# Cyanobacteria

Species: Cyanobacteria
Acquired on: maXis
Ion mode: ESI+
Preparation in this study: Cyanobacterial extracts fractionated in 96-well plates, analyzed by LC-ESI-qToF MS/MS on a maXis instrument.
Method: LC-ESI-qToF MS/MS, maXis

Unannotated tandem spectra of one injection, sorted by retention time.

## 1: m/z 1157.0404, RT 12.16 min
tall, 50-100%:
494.565
medium, 10-50%:
495.568, 362.926, 226.950
short, 0-10%:
158.964, 489.056, 496.573, 498.899, 686.445, 499.899, 472.911, 479.312, 935.386, 1075.748, 496.510, 792.385, 454.241, 994.478, 348.260, 490.862, 493.552, 497.512, 401.220, 494.458, 887.767, 430.971, 513.009, 737.998, 825.848, 826.345, 227.952, 301.165, 526.202, 1154.812, 359.881, 430.916

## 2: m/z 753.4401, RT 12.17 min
tall, 50-100%:
685.433, 686.436
medium, 10-50%:
711.379, 709.377, 712.378, 710.378, 226.949, 688.427, 687.437
short, 0-10%:
713.380, 726.461, 362.922, 447.902, 693.342, 728.467, 430.909, 695.348, 749.499, 158.965, 710.495, 90.972, 681.947, 750.394, 352.918, 456.835, 688.508, 94.062, 530.547, 616.142, 714.396, 696.345, 245.084, 498.929, 420.877, 694.373, 686.579

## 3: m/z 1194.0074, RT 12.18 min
tall, 50-100%:
685.435
medium, 10-50%:
686.434, 226.950, 687.442, 158.960
short, 0-10%:
362.919, 310.948, 536.358, 193.985, 742.312, 105.003, 326.874, 431.907, 444.859, 405.917, 999.038, 576.129, 676.837, 688.439, 1126.725, 583.856, 923.799, 1059.669, 532.461, 735.754, 498.887, 701.487, 530.845, 532.281, 728.464, 536.464, 636.519, 865.889, 1127.547, 1192.138, 483.411

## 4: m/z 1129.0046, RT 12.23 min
tall, 50-100%:
466.536
medium, 10-50%:
467.540, 158.962, 226.950, 362.923, 430.912
short, 0-10%:
990.782, 468.549, 498.927, 686.454, 430.996, 446.895, 658.543, 777.288, 770.854, 310.908, 323.033, 360.936, 800.515, 746.691, 922.686, 972.219, 519.033, 923.820, 679.302, 873.141, 960.951, 855.861, 453.877, 634.875, 728.805, 1063.215, 294.940, 457.267, 430.963, 446.778

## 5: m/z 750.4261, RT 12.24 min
tall, 50-100%:
709.382, 711.381, 710.387
medium, 10-50%:
685.438, 746.844, 712.387, 709.591, 226.951, 750.422, 747.856, 158.964, 366.452, 713.401, 693.356
short, 0-10%:
686.433, 498.901, 387.162, 447.898, 746.069, 457.838, 735.392, 443.926, 696.330, 494.576, 709.660, 253.875, 90.978, 320.866, 462.826, 487.168, 748.856, 216.917, 711.528, 377.190, 510.837, 586.855

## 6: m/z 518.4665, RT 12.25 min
tall, 50-100%:
516.361, 226.955, 379.916, 123.116, 480.512, 483.301, 515.433, 158.962, 243.952, 270.315
medium, 10-50%:
107.968, 296.055, 148.060, 285.023, 174.123, 515.581, 415.057, 441.284, 451.206, 181.949, 447.910, 284.960, 362.921, 498.905, 514.532, 515.347, 177.011, 285.935, 365.314, 516.444, 516.489, 216.930

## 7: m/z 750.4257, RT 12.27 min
tall, 50-100%:
709.380
medium, 10-50%:
711.378, 710.386, 712.386, 747.847, 685.430, 750.415, 693.345, 746.847
short, 0-10%:
385.264, 694.371, 387.224, 686.443, 713.382, 355.267, 748.833, 588.089, 522.384, 296.353, 135.048, 215.986, 226.953, 294.936, 159.972, 315.020, 653.311, 687.422, 187.148, 494.580, 498.864, 610.732, 709.468, 321.253, 597.689, 685.515, 151.073

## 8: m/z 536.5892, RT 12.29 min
tall, 50-100%:
284.296, 200.953
medium, 10-50%:
285.302, 533.354, 301.068, 351.962, 158.964, 161.019, 240.094, 353.345, 196.210, 252.262, 453.792, 478.533, 492.549, 408.911, 533.544, 533.818, 534.619, 358.267, 187.189, 207.139, 299.058, 533.468, 226.950, 511.470, 533.621, 534.497, 441.300, 534.651, 465.217, 518.565, 254.280, 483.535, 282.331, 498.455

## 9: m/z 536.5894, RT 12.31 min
tall, 50-100%:
533.321, 534.548, 149.047, 172.117, 482.561
medium, 10-50%:
230.953, 196.975, 487.325, 158.961, 493.568, 49.031, 371.164, 520.575, 534.265, 256.278, 298.354, 492.542, 404.913, 268.111, 533.654, 408.779, 466.498, 391.032, 470.809, 294.936, 441.300, 523.327, 469.789, 525.830, 340.354, 533.433, 254.282, 96.996, 480.988, 284.300, 533.573

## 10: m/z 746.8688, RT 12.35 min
tall, 50-100%:
709.381
medium, 10-50%:
226.951, 710.384, 362.928, 158.964
short, 0-10%:
744.840, 711.385, 669.812, 200.950, 301.214, 361.216, 476.889, 320.872, 744.970, 273.111, 708.207, 294.936, 498.901, 520.576, 249.828, 676.944, 413.072, 495.576, 693.361, 608.898, 610.895, 732.641, 176.902, 430.913, 566.875, 680.605, 322.997, 540.867, 708.737, 397.220, 680.387

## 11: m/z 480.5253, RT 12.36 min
tall, 50-100%:
228.232, 256.263, 441.296, 477.490
medium, 10-50%:
229.236, 242.242, 478.955, 282.324, 257.271, 352.365, 107.969, 214.266, 226.956, 158.972, 439.340, 478.476, 478.541, 292.020, 377.192, 186.185, 442.305

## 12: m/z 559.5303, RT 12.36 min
tall, 50-100%:
226.950
medium, 10-50%:
408.701, 194.119, 162.939, 354.886, 222.127, 247.884, 282.294, 216.921, 260.108, 352.896, 557.631, 481.533, 425.874, 489.061, 557.456

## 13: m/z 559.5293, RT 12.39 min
tall, 50-100%:
226.950, 216.918, 218.915, 556.574, 158.969
medium, 10-50%:
526.329, 432.917, 217.118, 362.922, 439.131, 230.932, 556.521, 353.838, 557.433, 298.916, 375.342, 430.911, 268.296, 557.545, 159.964, 322.345, 517.513, 355.071

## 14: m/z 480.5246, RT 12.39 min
tall, 50-100%:
256.260, 228.227, 441.300
medium, 10-50%:
325.188, 102.090, 242.278, 257.272, 58.972, 346.890, 478.536, 478.880, 439.118, 243.939, 270.329, 477.480, 196.212, 256.292, 413.276, 242.920, 226.949, 302.208, 320.938, 254.283, 476.379, 284.291

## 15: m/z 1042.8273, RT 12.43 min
tall, 50-100%:
362.926, 226.950, 430.913
medium, 10-50%:
294.940, 770.847, 906.828, 495.569, 838.828, 974.827, 908.814, 634.870, 907.838, 509.576, 960.356, 566.894, 498.899, 576.437, 294.771, 227.949, 902.798, 466.518
short, 0-10%:
310.889, 547.465, 973.892, 363.932, 987.749, 259.909, 1039.864, 227.268, 437.182, 923.838, 379.911, 508.556, 536.578, 369.160, 635.356

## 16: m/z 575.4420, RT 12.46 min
tall, 50-100%:
463.305, 573.392, 320.857, 226.947, 242.929, 121.060, 294.307, 572.438, 437.277, 458.991, 541.344, 283.153, 351.174
medium, 10-50%:
243.953, 573.034, 203.997, 480.507, 378.918, 309.340, 549.805, 449.920, 558.571, 573.573, 256.959, 441.294, 436.936, 572.506, 573.806, 573.530, 572.557

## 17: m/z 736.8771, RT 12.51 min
tall, 50-100%:
226.949, 430.913
medium, 10-50%:
566.884, 362.933, 702.858, 498.905, 494.554, 158.964, 432.900, 466.522, 292.963, 693.761, 668.512, 733.496, 265.959, 255.879, 706.474, 294.943, 317.171
short, 0-10%:
291.191, 329.247, 369.187, 734.558, 227.952, 699.482, 90.976, 228.948, 601.211, 703.863, 243.945, 669.166, 342.866, 465.221, 670.196, 442.299, 499.166

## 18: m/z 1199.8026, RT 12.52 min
tall, 50-100%:
1199.801
medium, 10-50%:
226.955, 430.930, 1195.781, 634.890, 770.887, 1094.771, 566.898, 1171.343, 243.023, 1196.887, 992.835, 1171.936, 362.931
short, 0-10%:
158.973, 718.851, 1127.805, 498.920, 969.221, 990.766, 1111.356, 352.920, 1001.880, 1126.282, 1137.840, 1147.825, 878.775, 977.927, 1197.764, 608.883, 1001.785, 227.955, 754.748, 364.937, 1150.781, 317.909
